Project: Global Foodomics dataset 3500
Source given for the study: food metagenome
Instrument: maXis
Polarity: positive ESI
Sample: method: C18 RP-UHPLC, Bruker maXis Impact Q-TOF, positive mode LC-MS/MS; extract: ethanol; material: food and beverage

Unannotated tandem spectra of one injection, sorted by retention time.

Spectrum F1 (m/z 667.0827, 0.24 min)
150.0120 115
175.1207 219
191.0758 999
200.0398 321
207.0501 116
219.0823 690
306.9951 93
337.1709 88
359.1612 129
362.0954 103

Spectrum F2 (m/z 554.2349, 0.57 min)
166.0860 78
178.0860 67
244.0962 40
264.1227 133
292.1180 294
293.1212 48
310.1285 999
311.1316 171
328.1391 237
329.1422 43

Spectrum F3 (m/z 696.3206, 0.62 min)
116.0708 30
227.1025 999
228.1054 119
247.1289 41
249.0845 75
453.1981 122
454.2015 31

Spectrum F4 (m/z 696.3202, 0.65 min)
227.1023 999
228.1055 119
247.1288 58
249.0845 174
453.1976 116
454.2016 31

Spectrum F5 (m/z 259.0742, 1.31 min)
70.0667 159
114.0363 196
131.0599 128
142.0315 999
143.0346 110
157.0645 192
158.0708 143
186.0645 142
214.0618 788
232.0722 322

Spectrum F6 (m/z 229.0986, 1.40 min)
143.0722 33
157.0851 32
158.0962 115
183.0912 999
184.0953 138
185.1069 250
186.1093 33
211.0860 328
212.0895 40
229.0970 585

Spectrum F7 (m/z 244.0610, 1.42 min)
129.0708 397
130.0663 181
132.0820 146
144.0784 218
146.0605 261
155.0722 150
156.0808 999
170.0624 187
174.0910 123
188.0698 135

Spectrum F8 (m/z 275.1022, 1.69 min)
118.0630 67
130.0659 156
156.0802 439
159.0908 176
168.0806 151
170.0594 74
184.0745 999
185.0768 140
185.1057 75
202.0881 414

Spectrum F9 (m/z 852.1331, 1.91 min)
158.0965 231
188.0705 72
214.0858 205
231.1126 999
232.1159 169
622.0290 475
623.0323 67

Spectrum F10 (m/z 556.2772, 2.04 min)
158.0963 516
159.0982 109
181.0971 170
188.0707 172
209.0922 97
214.0849 463
215.0919 61
231.1135 999
232.1139 102
348.1559 213

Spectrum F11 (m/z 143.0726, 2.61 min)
89.0395 85
90.0474 97
102.0470 87
115.0544 999
116.0600 188
117.0585 338
128.0518 195
129.0400 46
140.0466 40
143.0722 911

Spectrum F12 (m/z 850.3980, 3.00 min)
136.0756 237
181.0961 107
256.1302 73
292.1283 215
320.1579 106
337.1905 120
385.1677 143
403.1825 999
404.1859 220
850.3950 203
